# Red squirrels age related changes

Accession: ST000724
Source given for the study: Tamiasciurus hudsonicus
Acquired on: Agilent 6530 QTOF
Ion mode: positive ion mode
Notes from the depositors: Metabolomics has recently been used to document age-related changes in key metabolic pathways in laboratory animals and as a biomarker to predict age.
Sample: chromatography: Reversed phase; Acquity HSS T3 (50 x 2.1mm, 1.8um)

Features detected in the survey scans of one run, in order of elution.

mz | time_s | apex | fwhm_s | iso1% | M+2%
205.084 | 620 | 9.6e3 | 5 | 14 | -
165.091 | 620 | 3.4e3 | 5 | - | -
217.048 | 622 | 4.4e3 | 5 | - | -
149.017 | 622 | 3.1e3 | 3 | - | -
229.142 | 623 | 2.1e4 | 5 | 12 | 2
482.729 | 623 | 5.0e3 | 4 | 51 | -
132.102 | 623 | 3.2e3 | 5 | - | -
207.159 | 624 | 5.6e3 | 6 | - | -
327.477 | 624 | 3.7e3 | 5 | 63 | -
521.260 | 625 | 4.5e3 | 4 | - | -
521.008 | 625 | 3.2e3 | 4 | 74 | -
606.576 | 631 | 7.8e3 | 5 | 88 | -
555.805 | 631 | 5.9e3 | 4 | 57 | -
606.826 | 632 | 9.9e3 | 5 | 48 | -
652.829 | 632 | 5.5e3 | 4 | 58 | -
522.465 | 632 | 4.4e3 | 4 | - | -
504.057 | 632 | 3.3e3 | 5 | - | -
229.141 | 632 | 1.7e4 | 5 | 11 | -
207.159 | 632 | 4.4e3 | 5 | - | -
503.858 | 632 | 3.5e3 | 5 | - | -
652.582 | 632 | 3.3e3 | 3 | 119 | -
629.571 | 633 | 4.8e3 | 5 | - | -
607.565 | 633 | 4.5e3 | 6 | 93 | -
522.666 | 633 | 3.6e3 | 4 | - | -
486.450 | 633 | 3.5e3 | 6 | - | -
629.320 | 633 | 3.2e3 | 6 | 112 | -
607.814 | 633 | 5.6e3 | 6 | 45 | -
285.131 | 634 | 4.1e3 | 5 | 14 | -
189.080 | 636 | 3.3e3 | 6 | - | -
130.065 | 636 | 7.1e3 | 6 | - | -
172.076 | 637 | 4.2e3 | 5 | - | -
212.069 | 637 | 7.1e3 | 5 | - | -
143.963 | 637 | 3.3e3 | 4 | - | -
184.991 | 637 | 3.1e3 | 4 | - | -
142.966 | 641 | 3.5e3 | 123 | - | -
404.556 | 642 | 1.1e4 | 5 | 68 | -
606.330 | 642 | 4.7e3 | 5 | 73 | -
467.253 | 643 | 8.5e3 | 4 | 53 | -
197.117 | 646 | 3.2e3 | 6 | - | -
569.315 | 648 | 5.5e3 | 4 | 29 | 7
149.060 | 649 | 6.7e3 | 6 | 13 | -
787.828 | 649 | 6.6e3 | 5 | 88 | -
211.098 | 649 | 5.4e3 | 4 | - | -
530.874 | 649 | 3.2e3 | 4 | 93 | -
776.837 | 649 | 2.2e4 | 4 | 83 | -
179.105 | 649 | 3.2e3 | 5 | - | -
285.097 | 650 | 3.6e3 | 5 | - | -
545.776 | 650 | 3.3e3 | 6 | - | -
171.148 | 650 | 3.0e3 | 6 | - | -
171.149 | 651 | 3.4e3 | 4 | - | -
126.978 | 651 | 5.8e3 | 56 | - | -
546.026 | 652 | 4.2e3 | 6 | 42 | -
247.095 | 653 | 5.0e3 | 5 | - | -
614.976 | 653 | 4.6e3 | 4 | 101 | -
310.202 | 654 | 1.1e4 | 5 | 20 | -
312.217 | 656 | 5.8e3 | 5 | - | -
211.095 | 657 | 2.2e4 | 5 | 11 | -
906.407 | 657 | 7.8e3 | 4 | 50 | 22
464.698 | 657 | 6.8e3 | 4 | 44 | -
432.900 | 657 | 3.7e3 | 5 | 84 | -
185.118 | 657 | 3.1e3 | 6 | - | -
171.102 | 658 | 8.5e3 | 5 | 14 | -
167.014 | 665 | 4.6e3 | 209 | - | -
634.352 | 665 | 4.3e3 | 4 | 63 | -
201.112 | 669 | 8.3e3 | 7 | - | -
126.979 | 669 | 5.0e3 | 8 | - | -
218.140 | 669 | 3.7e3 | 5 | - | -
264.680 | 670 | 4.1e3 | 3 | - | -
601.266 | 670 | 6.0e3 | 6 | 42 | 8
637.312 | 671 | 1.6e4 | 5 | 51 | -
637.309 | 672 | 1.5e4 | 6 | 55 | -
637.061 | 672 | 1.2e4 | 4 | 106 | -
860.678 | 672 | 5.0e3 | 6 | 98 | -
296.122 | 672 | 3.7e3 | 6 | - | -
860.516 | 672 | 3.0e3 | 6 | 176 | -
721.396 | 673 | 5.9e3 | 5 | 91 | -
602.337 | 673 | 3.7e3 | 5 | 66 | -
237.111 | 675 | 3.6e3 | 6 | - | -
227.126 | 676 | 6.9e3 | 8 | 15 | -
817.738 | 677 | 1.2e4 | 4 | 131 | -
619.301 | 677 | 3.5e3 | 4 | 72 | -
137.523 | 679 | 7.3e3 | 5 | - | -
411.105 | 679 | 7.0e3 | 4 | 24 | -
613.342 | 679 | 3.2e3 | 5 | - | -
346.122 | 679 | 3.0e3 | 5 | - | -
408.240 | 681 | 7.5e3 | 4 | 70 | -
468.907 | 681 | 3.4e3 | 5 | 81 | -
351.933 | 681 | 3.7e3 | 5 | - | -
708.359 | 684 | 8.9e3 | 6 | 102 | -
425.617 | 684 | 7.1e3 | 6 | - | -
425.418 | 684 | 6.3e3 | 6 | - | -
425.819 | 684 | 5.2e3 | 6 | - | -
426.017 | 685 | 3.3e3 | 6 | - | -
521.767 | 689 | 1.8e4 | 5 | 72 | -
695.354 | 689 | 8.4e3 | 5 | 134 | -
522.518 | 689 | 5.6e3 | 5 | - | -
222.057 | 689 | 3.2e3 | 6 | - | -
522.018 | 689 | 2.1e4 | 5 | 5 | -
229.141 | 690 | 4.6e3 | 6 | - | -
547.029 | 693 | 6.1e3 | 6 | 37 | -
546.778 | 694 | 4.8e3 | 5 | 96 | -
384.175 | 696 | 3.3e3 | 5 | 28 | -
596.809 | 699 | 3.2e3 | 7 | - | -
311.201 | 700 | 3.8e3 | 6 | - | -
310.202 | 701 | 1.9e4 | 5 | 20 | 4
333.145 | 704 | 1.7e4 | 5 | 20 | 3
211.095 | 704 | 5.0e3 | 5 | 12 | -
184.993 | 704 | 3.5e3 | 66 | - | -
805.408 | 706 | 3.2e3 | 5 | 43 | -
577.101 | 707 | 1.4e4 | 5 | - | -
721.125 | 707 | 1.2e4 | 5 | 58 | -
577.301 | 707 | 1.2e4 | 5 | - | -
184.994 | 707 | 3.6e3 | 5 | - | -
576.901 | 708 | 9.5e3 | 5 | 19 | -
720.876 | 708 | 8.0e3 | 5 | 140 | -
577.501 | 708 | 7.0e3 | 5 | - | -
577.702 | 708 | 4.5e3 | 5 | - | -
128.988 | 710 | 3.3e3 | 127 | - | -
191.085 | 711 | 8.4e3 | 6 | 14 | -
213.067 | 711 | 5.8e3 | 5 | 17 | -
190.086 | 712 | 5.0e3 | 5 | - | -
183.099 | 715 | 3.3e3 | 7 | 15 | -
449.761 | 716 | 3.1e3 | 5 | 62 | -
370.496 | 717 | 1.0e4 | 5 | 63 | -
385.222 | 717 | 8.5e3 | 5 | 25 | -
360.510 | 717 | 6.2e3 | 6 | 53 | -
547.254 | 718 | 1.2e4 | 5 | 61 | -
555.239 | 718 | 6.1e3 | 5 | 57 | -
550.260 | 718 | 4.7e3 | 5 | 63 | -
370.161 | 718 | 4.3e3 | 4 | - | -
554.735 | 718 | 4.2e3 | 5 | - | -
550.263 | 718 | 4.0e3 | 6 | 75 | -
310.202 | 719 | 1.5e4 | 6 | 21 | -
355.128 | 719 | 4.1e3 | 5 | 21 | -
398.154 | 720 | 1.0e4 | 5 | 25 | 13
333.143 | 720 | 4.9e3 | 6 | - | -
233.079 | 720 | 7.0e3 | 5 | - | -
193.087 | 720 | 6.9e3 | 6 | - | -
964.477 | 725 | 3.3e3 | 6 | 103 | -
644.653 | 726 | 4.8e3 | 5 | - | -
650.647 | 726 | 3.5e3 | 4 | 117 | -
209.118 | 726 | 3.0e3 | 4 | - | -
572.459 | 728 | 7.8e3 | 6 | 81 | -
686.751 | 729 | 1.5e4 | 5 | 13 | -
687.151 | 729 | 1.2e4 | 6 | - | -
686.550 | 729 | 8.7e3 | 6 | 50 | -
687.351 | 729 | 8.7e3 | 5 | - | -
858.189 | 729 | 5.1e3 | 5 | 71 | -
686.950 | 729 | 1.7e4 | 5 | 6 | -
858.439 | 729 | 5.0e3 | 6 | - | -
572.294 | 729 | 4.9e3 | 5 | 166 | -
698.785 | 731 | 1.3e4 | 5 | 78 | -
709.775 | 731 | 4.4e3 | 5 | 71 | -
823.214 | 731 | 5.5e3 | 5 | - | -
728.359 | 731 | 5.5e3 | 5 | 117 | -
823.413 | 731 | 4.5e3 | 5 | - | -
823.017 | 732 | 3.9e3 | 5 | 32 | -
619.751 | 733 | 1.4e4 | 5 | 63 | -
630.741 | 733 | 5.2e3 | 5 | 56 | -
354.128 | 734 | 2.4e4 | 5 | - | -
460.782 | 736 | 3.3e3 | 6 | 51 | -
114.503 | 737 | 6.5e3 | 5 | - | -
439.137 | 737 | 2.0e4 | 4 | 26 | 7
191.071 | 737 | 1.4e4 | 5 | 13 | -
151.075 | 737 | 8.9e3 | 10 | - | -
123.508 | 737 | 5.2e3 | 5 | - | -
247.035 | 737 | 4.0e3 | 5 | - | -
135.020 | 737 | 3.3e3 | 7 | - | -
253.045 | 737 | 3.1e3 | 5 | - | -
355.128 | 738 | 1.0e4 | 11 | - | -
144.020 | 738 | 4.7e3 | 7 | - | -
288.055 | 738 | 3.0e3 | 6 | - | -
485.279 | 738 | 1.9e4 | 5 | 64 | -
632.528 | 738 | 7.8e3 | 5 | - | -
790.404 | 738 | 3.0e3 | 6 | 72 | -
765.705 | 739 | 1.0e4 | 5 | 138 | -
632.523 | 739 | 8.6e3 | 6 | - | -
632.723 | 739 | 7.7e3 | 5 | - | -
632.924 | 739 | 5.4e3 | 6 | - | -
790.655 | 739 | 3.8e3 | 5 | - | -
301.119 | 739 | 1.2e4 | 7 | 20 | -
632.322 | 739 | 4.5e3 | 6 | 45 | -
585.272 | 743 | 1.2e4 | 7 | 42 | 10
347.161 | 745 | 5.5e3 | 6 | 29 | -
195.100 | 748 | 8.6e3 | 5 | 10 | -
155.107 | 748 | 5.0e3 | 6 | 12 | -
774.393 | 749 | 5.7e3 | 6 | - | -
774.189 | 749 | 4.9e3 | 7 | - | -
774.591 | 750 | 5.0e3 | 6 | - | -
774.196 | 750 | 4.0e3 | 7 | - | -
362.118 | 750 | 1.6e4 | 5 | 18 | 7
763.968 | 751 | 8.3e3 | 5 | - | -
763.770 | 752 | 7.1e3 | 5 | 18 | -
764.170 | 752 | 6.7e3 | 5 | - | -
764.370 | 752 | 4.1e3 | 6 | - | -
763.571 | 752 | 3.1e3 | 5 | - | -
541.529 | 753 | 3.7e3 | 6 | 82 | -
541.778 | 754 | 3.7e3 | 6 | - | -
448.009 | 759 | 4.7e3 | 6 | - | -
447.507 | 760 | 1.8e4 | 6 | - | -
